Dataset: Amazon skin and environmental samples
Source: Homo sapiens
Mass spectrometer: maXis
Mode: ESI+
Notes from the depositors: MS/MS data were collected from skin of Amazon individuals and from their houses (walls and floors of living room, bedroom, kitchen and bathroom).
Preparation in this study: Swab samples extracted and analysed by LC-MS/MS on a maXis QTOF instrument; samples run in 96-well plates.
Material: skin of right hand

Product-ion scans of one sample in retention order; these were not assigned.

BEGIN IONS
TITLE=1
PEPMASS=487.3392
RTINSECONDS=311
107.085 47
109.100 55
111.075 50
143.091 53
157.097 47
175.110 83
176.185 49
188.154 66
189.161 51
193.097 47
199.149 81
201.169 46
202.095 62
216.080 51
217.081 47
217.160 53
218.178 66
220.035 53
227.034 54
232.062 78
247.166 100
253.185 53
267.168 52
279.204 47
397.126 47
433.313 52
451.320 79
484.163 78
END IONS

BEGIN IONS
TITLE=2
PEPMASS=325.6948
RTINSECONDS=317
98.114 15
119.091 12
162.128 12
181.095 17
191.179 12
203.077 15
205.179 13
206.108 13
213.096 15
215.115 12
215.182 12
218.150 27
220.109 12
224.152 21
225.149 14
233.154 60
242.156 14
249.140 17
265.108 12
273.171 12
285.277 39
294.677 14
303.184 13
309.137 13
312.190 19
314.188 100
314.692 55
323.692 21
END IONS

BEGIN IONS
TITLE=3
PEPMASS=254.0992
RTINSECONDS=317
87.044 11
87.064 13
97.103 12
106.053 11
119.050 19
121.098 14
137.131 12
155.144 16
161.134 18
168.100 6
172.098 46
179.063 16
179.126 12
186.022 15
186.106 13
194.082 16
194.217 4
195.063 13
195.136 13
210.088 14
231.118 21
239.126 14
241.990 9
254.099 100
END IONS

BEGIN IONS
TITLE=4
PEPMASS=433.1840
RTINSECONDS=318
80.950 13
105.068 12
119.085 12
133.064 53
151.078 12
162.069 14
171.098 13
193.086 100
195.067 26
202.112 12
204.121 13
211.102 12
215.062 12
250.054 12
256.158 14
280.147 17
280.202 12
287.058 12
288.948 15
297.134 23
333.133 13
355.241 12
374.735 15
403.127 12
406.972 13
413.225 14
431.245 12
431.316 13
END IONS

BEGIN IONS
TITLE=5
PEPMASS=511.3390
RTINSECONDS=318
87.047 28
109.096 11
123.119 14
171.103 12
172.092 12
181.051 11
203.176 12
204.067 14
214.162 13
215.153 14
219.172 12
259.151 14
265.148 12
282.292 16
286.116 11
293.137 12
301.138 12
345.181 13
357.166 14
375.289 11
395.302 12
419.142 12
453.329 11
454.337 12
467.343 17
482.216 13
493.324 12
511.333 100
END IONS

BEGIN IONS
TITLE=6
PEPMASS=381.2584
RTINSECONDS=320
89.058 24
113.056 19
127.110 20
133.034 26
149.127 18
155.147 16
162.064 19
171.134 19
194.098 19
211.058 17
237.147 18
249.228 34
262.152 18
269.223 20
282.275 18
323.218 19
328.202 17
331.183 19
331.219 22
332.212 28
342.214 17
346.260 17
351.168 18
360.249 16
361.171 21
364.306 24
379.708 26
381.260 100
END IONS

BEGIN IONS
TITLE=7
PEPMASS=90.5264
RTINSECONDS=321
79.016 100
88.024 52
END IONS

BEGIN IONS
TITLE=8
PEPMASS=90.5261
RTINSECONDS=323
79.022 60
87.504 44
88.024 100
88.466 39
90.524 51
END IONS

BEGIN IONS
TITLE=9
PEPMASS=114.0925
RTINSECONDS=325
96.082 6
97.065 11
114.092 100
END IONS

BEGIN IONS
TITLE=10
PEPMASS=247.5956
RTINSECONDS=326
97.106 12
98.975 24
101.063 18
107.085 26
110.976 20
120.091 15
135.084 55
136.986 12
140.987 30
154.045 11
161.059 12
163.060 12
168.095 15
169.052 56
171.116 17
172.096 13
175.042 12
178.057 15
180.051 11
191.036 23
227.082 56
227.191 13
233.048 14
236.088 99
236.205 12
237.108 15
238.088 12
245.092 100
END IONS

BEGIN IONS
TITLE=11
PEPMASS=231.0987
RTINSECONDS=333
83.083 16
85.072 20
134.073 24
143.086 12
158.078 15
163.002 16
171.134 12
172.098 100
173.101 15
175.110 13
175.890 9
190.100 17
198.900 8
214.154 8
231.099 11
END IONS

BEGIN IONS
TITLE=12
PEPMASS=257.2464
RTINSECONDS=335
89.060 22
101.056 15
112.086 20
121.100 32
131.106 18
147.976 6
153.123 39
160.811 3
161.059 21
187.987 39
197.154 30
200.144 18
214.250 15
217.061 23
221.157 21
228.193 16
240.188 25
242.111 23
257.245 100
END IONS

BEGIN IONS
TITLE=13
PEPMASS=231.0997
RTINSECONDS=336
86.062 18
87.047 19
97.988 15
99.042 12
130.088 20
158.081 17
167.040 14
170.142 17
172.097 100
173.100 21
173.127 16
186.114 23
194.068 14
202.123 15
209.058 26
213.200 19
227.035 10
231.097 31
END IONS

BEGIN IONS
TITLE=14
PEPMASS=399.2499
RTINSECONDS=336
89.062 16
95.089 22
99.046 33
99.079 28
132.080 32
133.092 20
157.102 22
159.127 25
161.053 16
184.134 20
191.107 18
204.189 23
213.052 20
219.107 21
220.877 21
222.158 20
223.101 26
231.061 32
255.081 22
258.221 17
284.052 21
341.156 15
356.138 23
369.129 19
372.157 23
374.138 22
383.144 26
399.253 100
END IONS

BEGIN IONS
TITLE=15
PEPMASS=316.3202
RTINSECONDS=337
88.077 3
91.056 3
95.087 3
99.048 2
103.040 2
106.086 6
106.137 1
149.065 4
171.093 2
186.035 1
196.072 2
202.089 1
211.205 3
247.946 1
255.233 5
257.132 2
263.232 1
271.210 2
279.230 1
280.085 1
282.275 3
283.104 2
297.173 1
297.220 3
299.165 10
300.164 2
314.270 2
316.320 100
END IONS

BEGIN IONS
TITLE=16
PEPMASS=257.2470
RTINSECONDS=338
85.100 21
93.072 24
98.100 18
110.103 17
121.102 21
128.107 15
133.103 12
135.115 15
138.971 14
145.105 9
157.119 13
167.073 13
169.122 10
177.165 17
189.131 15
198.090 11
198.160 13
199.096 12
200.068 18
201.169 12
206.008 8
209.127 14
213.000 15
233.166 20
240.123 23
241.193 14
254.002 13
257.250 100
END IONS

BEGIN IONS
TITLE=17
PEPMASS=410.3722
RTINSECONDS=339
85.067 19
121.100 15
156.139 19
213.160 17
217.076 19
226.167 15
233.229 16
235.207 15
240.225 14
243.030 18
244.225 14
269.180 16
269.987 14
271.233 14
307.118 19
315.947 17
321.312 17
323.229 17
338.331 24
340.308 16
343.120 15
350.339 14
376.317 67
389.156 14
393.347 26
400.179 15
408.348 14
410.374 100
END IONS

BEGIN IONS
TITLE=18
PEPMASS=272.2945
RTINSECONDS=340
93.067 5
110.068 13
111.082 13
123.116 14
157.122 16
169.130 10
183.107 15
193.089 10
193.166 2
195.172 16
226.218 3
231.091 13
232.004 3
235.201 11
237.178 13
243.986 10
254.288 15
258.998 13
267.142 9
272.293 100
END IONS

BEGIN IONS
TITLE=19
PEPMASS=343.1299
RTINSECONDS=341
93.067 27
111.082 33
124.053 32
143.015 38
146.110 29
171.009 27
178.127 24
185.014 25
187.018 27
231.172 26
267.191 32
284.253 25
287.089 27
290.148 25
292.225 26
298.272 27
300.172 41
301.161 77
303.175 34
307.198 28
308.219 32
313.168 29
318.184 28
325.240 30
327.204 25
341.200 32
341.262 48
343.132 100
END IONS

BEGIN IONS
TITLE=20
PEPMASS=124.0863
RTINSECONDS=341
83.062 16
124.088 100
END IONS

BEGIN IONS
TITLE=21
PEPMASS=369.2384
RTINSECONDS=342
89.062 19
97.102 20
98.984 56
99.119 23
111.122 23
113.134 24
167.170 24
186.087 19
187.035 100
188.040 21
191.102 20
192.090 18
193.088 20
210.175 22
217.105 22
242.108 23
249.105 17
262.223 17
277.221 26
280.264 23
286.281 21
293.201 18
346.234 23
348.131 27
352.107 19
353.317 20
367.239 26
369.242 50
END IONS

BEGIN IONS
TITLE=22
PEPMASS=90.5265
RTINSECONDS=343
79.016 55
88.005 35
88.024 100
90.526 52
END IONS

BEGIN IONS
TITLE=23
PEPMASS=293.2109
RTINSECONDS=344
99.079 16
150.141 16
161.094 12
161.132 12
162.132 13
171.113 12
172.098 17
173.103 10
175.152 14
177.123 12
181.079 9
197.171 13
233.087 13
249.218 9
252.120 11
253.093 8
259.205 10
261.136 11
263.028 10
274.173 16
275.064 10
275.090 9
275.204 25
275.255 13
277.208 13
277.926 6
279.962 6
293.209 100
END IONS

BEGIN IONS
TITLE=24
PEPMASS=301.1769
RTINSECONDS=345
104.072 3
111.113 3
112.075 4
118.918 3
136.122 4
136.933 4
176.106 5
182.073 4
187.091 4
202.137 3
206.085 4
209.072 3
212.157 3
229.161 5
240.271 5
243.074 5
247.214 4
248.146 5
255.172 4
278.145 3
279.094 4
282.276 14
284.289 4
285.279 6
289.918 4
297.100 7
299.185 4
301.178 100
END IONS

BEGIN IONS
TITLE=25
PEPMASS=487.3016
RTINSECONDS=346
94.069 5
113.134 6
125.065 7
133.087 7
137.061 6
161.134 5
166.129 5
167.069 6
169.026 6
187.149 5
196.122 6
201.062 5
211.099 5
212.049 6
213.053 6
218.081 5
227.197 6
250.029 5
297.108 5
311.085 7
319.112 13
363.126 6
401.221 6
449.157 8
466.151 5
485.154 5
485.289 6
487.301 100
END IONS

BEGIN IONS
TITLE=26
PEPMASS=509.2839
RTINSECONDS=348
95.049 7
173.135 9
182.092 7
212.151 7
213.125 6
219.178 6
288.150 6
290.097 7
301.174 7
307.174 7
323.087 7
331.132 9
333.303 7
336.140 8
402.046 7
412.331 7
429.315 43
430.316 10
431.321 7
445.205 7
457.095 7
463.151 8
465.139 10
482.796 7
488.197 8
491.347 6
506.329 8
509.286 100
END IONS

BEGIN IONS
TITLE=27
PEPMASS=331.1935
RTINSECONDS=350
88.095 76
91.054 70
106.081 72
111.048 87
139.112 72
155.067 72
169.083 68
173.040 57
173.114 67
186.100 57
197.095 57
209.058 67
219.216 75
221.092 57
237.141 71
250.132 67
259.218 59
275.199 63
281.250 61
284.294 61
285.306 74
307.209 61
313.184 99
313.224 66
314.180 63
315.172 100
316.059 57
331.198 84
END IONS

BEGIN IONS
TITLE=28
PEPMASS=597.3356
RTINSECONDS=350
83.051 7
107.083 7
131.051 10
134.091 7
179.116 8
192.082 7
193.087 16
194.088 7
221.125 7
243.108 7
247.060 7
253.198 8
265.086 7
287.144 8
287.197 9
331.171 14
354.140 8
369.235 10
374.134 7
385.168 7
411.140 19
455.331 8
517.369 58
518.373 20
577.357 9
587.341 7
588.295 8
597.335 100
END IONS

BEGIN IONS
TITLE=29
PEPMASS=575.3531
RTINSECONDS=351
89.064 8
111.113 8
124.999 23
127.002 7
133.085 14
139.077 8
169.025 21
170.025 8
176.119 8
177.107 7
213.056 10
221.132 13
222.119 8
257.077 8
279.091 10
291.179 8
301.110 7
309.184 7
319.117 8
335.120 9
365.224 8
386.708 10
395.152 8
397.352 8
458.682 9
536.269 8
572.425 8
575.350 100
END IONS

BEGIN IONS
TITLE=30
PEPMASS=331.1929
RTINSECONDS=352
91.058 28
99.079 25
123.118 27
133.097 32
135.115 39
151.094 30
159.012 30
167.052 40
173.101 28
177.126 39
189.046 33
189.114 34
197.048 26
219.172 28
227.139 25
241.140 30
243.095 28
269.105 28
274.157 36
279.170 25
284.195 26
284.286 31
285.289 25
293.214 30
313.183 79
313.231 28
314.190 49
331.194 100
END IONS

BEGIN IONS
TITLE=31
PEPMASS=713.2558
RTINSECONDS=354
117.033 3
125.058 5
145.029 7
149.055 4
161.061 4
167.145 3
175.081 3
177.054 100
178.057 20
195.069 3
227.199 3
247.076 3
265.051 4
265.081 5
267.175 3
268.163 3
278.085 3
279.068 3
283.127 4
297.108 8
311.093 5
311.124 3
343.150 5
463.254 3
519.204 12
553.808 4
584.814 3
711.474 3
END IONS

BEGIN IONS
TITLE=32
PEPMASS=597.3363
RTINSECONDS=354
89.066 14
105.068 9
157.099 9
159.074 10
169.031 11
191.083 9
193.082 8
211.182 8
225.092 9
229.142 10
243.123 13
267.162 9
267.265 13
277.059 9
331.170 13
411.135 9
422.314 9
455.334 10
472.339 9
477.386 11
499.352 12
517.371 100
518.377 22
528.787 10
577.371 10
578.341 9
579.315 12
597.337 100
END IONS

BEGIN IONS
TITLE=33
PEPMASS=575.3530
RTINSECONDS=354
107.091 16
109.102 14
118.091 14
124.999 26
133.088 18
153.091 17
173.048 18
173.098 13
195.130 15
207.005 13
207.134 13
255.109 14
277.221 17
311.089 15
313.275 34
314.272 32
358.143 14
370.134 16
380.851 14
383.155 20
430.265 16
486.372 15
489.138 16
509.330 13
555.285 24
559.272 14
560.966 16
575.349 100
END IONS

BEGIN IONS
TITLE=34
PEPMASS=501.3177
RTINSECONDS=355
90.059 8
97.065 8
111.121 9
125.000 10
127.148 9
133.088 10
151.093 8
151.151 10
169.024 16
177.114 9
181.077 9
187.033 9
191.143 11
197.003 8
199.155 8
268.160 12
287.206 9
295.218 9
319.116 16
351.157 9
395.215 8
395.254 8
403.486 10
456.127 8
457.306 11
478.964 9
482.246 11
501.318 100
END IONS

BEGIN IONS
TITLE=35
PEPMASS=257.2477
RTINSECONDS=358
81.068 14
86.102 14
95.084 16
97.063 17
97.104 22
101.060 26
103.075 19
111.080 15
117.089 18
121.101 19
125.090 17
131.110 21
139.112 18
159.142 16
167.078 20
172.978 20
182.164 15
186.111 15
187.170 15
200.206 13
202.095 17
223.169 16
229.076 18
230.188 22
238.222 30
240.188 15
241.141 19
257.245 100
END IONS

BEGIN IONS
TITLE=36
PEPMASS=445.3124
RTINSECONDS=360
115.058 15
149.037 10
160.058 12
166.090 11
177.163 10
183.075 11
183.142 11
187.051 12
202.168 11
203.178 11
211.081 12
218.114 10
257.225 12
275.086 12
277.002 10
285.084 13
285.145 11
287.196 11
299.168 10
317.181 12
355.136 10
425.310 10
426.368 9
428.288 11
442.738 11
443.276 39
443.334 22
445.311 100
END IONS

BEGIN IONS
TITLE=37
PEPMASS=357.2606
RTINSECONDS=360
99.087 30
120.098 33
156.089 41
171.008 40
185.030 38
189.175 28
213.154 31
245.223 36
254.988 29
268.320 33
271.246 29
280.231 29
296.294 49
297.300 28
305.155 38
309.181 30
314.184 70
315.180 41
316.187 32
321.280 29
324.158 38
332.198 36
332.316 31
333.185 49
339.227 32
355.238 46
355.280 100
357.261 84
END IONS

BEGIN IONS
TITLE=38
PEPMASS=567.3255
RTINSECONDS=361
111.038 3
169.026 3
200.102 3
226.182 3
239.236 9
247.198 3
279.068 3
287.143 6
305.156 3
323.081 5
335.148 3
360.211 3
367.117 13
368.115 4
375.162 3
395.282 3
469.353 4
479.230 3
487.100 3
487.361 55
487.425 3
488.363 14
489.363 4
549.316 4
551.318 2
565.000 3
565.326 2
567.326 100
END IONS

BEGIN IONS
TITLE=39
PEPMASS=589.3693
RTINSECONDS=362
93.071 8
98.985 8
125.001 15
135.071 9
137.038 10
137.061 9
169.026 32
171.124 12
205.150 9
213.053 19
227.213 9
228.202 8
231.066 9
257.076 10
275.086 12
303.197 9
314.136 8
315.186 8
318.230 9
406.375 9
407.168 40
452.390 9
467.216 9
487.356 22
549.287 8
575.350 12
587.291 15
589.371 100
END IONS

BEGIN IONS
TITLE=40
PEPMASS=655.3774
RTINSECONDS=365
193.124 2
203.184 2
309.182 2
319.224 2
321.152 2
323.086 2
328.203 3
345.205 2
356.152 2
357.141 2
367.114 4
375.202 4
411.130 2
455.162 8
456.170 2
469.344 2
485.263 2
513.377 6
531.396 2
549.320 2
557.400 2
575.412 39
576.412 14
577.413 4
593.326 2
637.361 6
653.360 3
655.377 100
END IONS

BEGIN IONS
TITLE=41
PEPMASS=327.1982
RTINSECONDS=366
91.055 16
104.064 10
119.083 9
131.085 9
139.028 11
139.154 9
141.001 8
149.015 11
154.099 11
173.006 10
176.066 11
185.026 13
199.041 13
213.058 8
214.127 9
221.036 9
223.077 11
224.080 9
226.056 8
237.089 9
251.078 9
252.079 9
253.074 14
277.181 8
279.098 13
285.276 16
312.022 10
327.196 100
END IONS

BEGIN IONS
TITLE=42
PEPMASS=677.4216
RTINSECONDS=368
89.062 4
117.090 4
125.002 16
125.134 4
127.151 3
133.085 12
134.102 4
169.025 14
177.056 4
195.132 3
213.053 6
222.970 3
239.153 4
257.077 7
268.092 5
275.088 6
313.175 4
349.182 18
350.184 6
351.177 9
361.246 3
368.191 6
397.300 4
407.167 9
437.245 4
495.214 4
570.352 3
677.423 100
END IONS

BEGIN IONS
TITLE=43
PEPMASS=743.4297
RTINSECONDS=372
102.070 3
245.139 2
279.972 2
323.086 3
331.166 6
365.147 3
396.152 2
410.263 4
411.137 6
420.274 2
449.293 3
455.158 2
463.245 4
543.220 3
601.423 6
619.423 3
643.414 2
645.446 6
663.466 37
664.463 13
665.468 4
666.456 2
722.449 4
723.452 2
726.422 6
740.472 3
740.580 2
743.431 100
END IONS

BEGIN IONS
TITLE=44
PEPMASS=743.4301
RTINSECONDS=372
109.106 2
234.156 2
240.123 2
245.143 2
265.158 3
323.088 2
329.268 2
332.175 3
417.251 2
425.339 2
439.168 2
460.327 2
463.254 3
499.209 3
514.377 3
601.427 12
619.430 2
645.461 8
663.464 44
664.467 16
666.470 2
722.459 5
723.456 3
724.457 2
725.416 3
726.411 4
741.465 2
743.431 100
END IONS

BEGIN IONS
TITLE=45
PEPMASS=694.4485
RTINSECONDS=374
87.047 4
97.102 4
124.999 9
127.145 7
133.086 10
169.027 15
171.038 4
208.047 4
210.111 5
213.054 6
257.078 13
301.116 6
302.115 4
309.174 4
345.128 4
349.185 7
371.161 30
372.165 10
495.214 7
557.397 5
619.436 10
677.423 100
678.423 27
679.424 13
680.447 6
691.458 22
692.460 20
694.443 5
END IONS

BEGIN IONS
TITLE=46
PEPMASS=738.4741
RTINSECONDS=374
125.000 19
133.083 6
163.147 6
168.102 6
169.026 27
170.028 7
177.115 9
183.210 6
253.220 6
257.077 7
258.087 9
282.175 7
301.102 9
346.142 6
365.137 9
371.165 11
433.181 10
539.246 7
601.415 7
609.796 7
645.443 6
657.627 8
663.458 14
721.447 100
722.454 61
723.462 6
735.480 41
736.487 41
END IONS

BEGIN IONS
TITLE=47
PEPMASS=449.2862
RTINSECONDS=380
85.101 10
89.060 11
97.102 12
105.038 9
112.052 9
117.090 10
129.040 8
133.086 14
138.047 10
167.181 9
173.063 9
177.112 13
196.089 10
217.090 8
283.177 19
365.147 18
383.150 10
384.166 8
402.172 14
410.151 9
418.227 9
419.182 18
421.192 8
424.175 12
432.349 8
442.290 9
447.287 15
449.287 100
END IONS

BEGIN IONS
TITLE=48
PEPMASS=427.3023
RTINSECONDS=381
83.083 2
97.101 1
99.117 1
125.002 4
129.040 2
133.086 3
147.119 2
149.135 2
155.080 1
155.180 2
165.095 2
196.089 2
198.141 1
266.165 2
280.042 1
298.693 2
299.161 2
336.162 2
336.661 2
351.120 2
401.174 1
408.347 1
412.183 1
424.728 1
425.242 2
425.272 2
425.679 2
427.302 100
END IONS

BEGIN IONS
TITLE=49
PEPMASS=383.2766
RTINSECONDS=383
89.061 2
95.087 2
113.096 2
121.028 2
121.067 2
161.134 2
183.218 2
187.002 1
191.113 2
195.088 2
195.130 2
205.190 2
207.061 1
221.157 1
237.046 2
257.110 2
299.058 1
310.315 2
318.290 1
321.298 2
337.111 2
341.212 8
348.265 2
359.232 3
368.343 2
371.708 1
381.348 2
383.275 100
END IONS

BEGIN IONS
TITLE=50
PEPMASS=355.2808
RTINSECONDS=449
77.044 4
99.064 7
111.119 4
113.079 3
129.075 3
141.093 4
141.117 3
147.083 3
149.135 5
170.114 3
181.162 3
211.173 4
212.194 3
223.211 3
265.249 7
271.246 3
281.174 3
283.260 4
295.281 3
313.290 8
323.239 4
331.298 7
335.270 4
338.341 7
339.290 5
339.345 6
353.362 3
355.282 100
END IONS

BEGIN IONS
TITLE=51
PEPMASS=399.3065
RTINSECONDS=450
83.089 4
109.102 3
113.130 3
154.121 3
183.134 4
194.192 3
217.155 3
231.030 3
243.186 3
251.099 3
252.184 3
269.187 3
294.189 3
338.378 3
339.269 4
348.369 3
352.388 3
353.239 5
357.057 3
379.301 3
382.399 10
382.427 4
383.336 3
395.389 3
396.770 3
397.146 4
397.307 4
399.308 100
END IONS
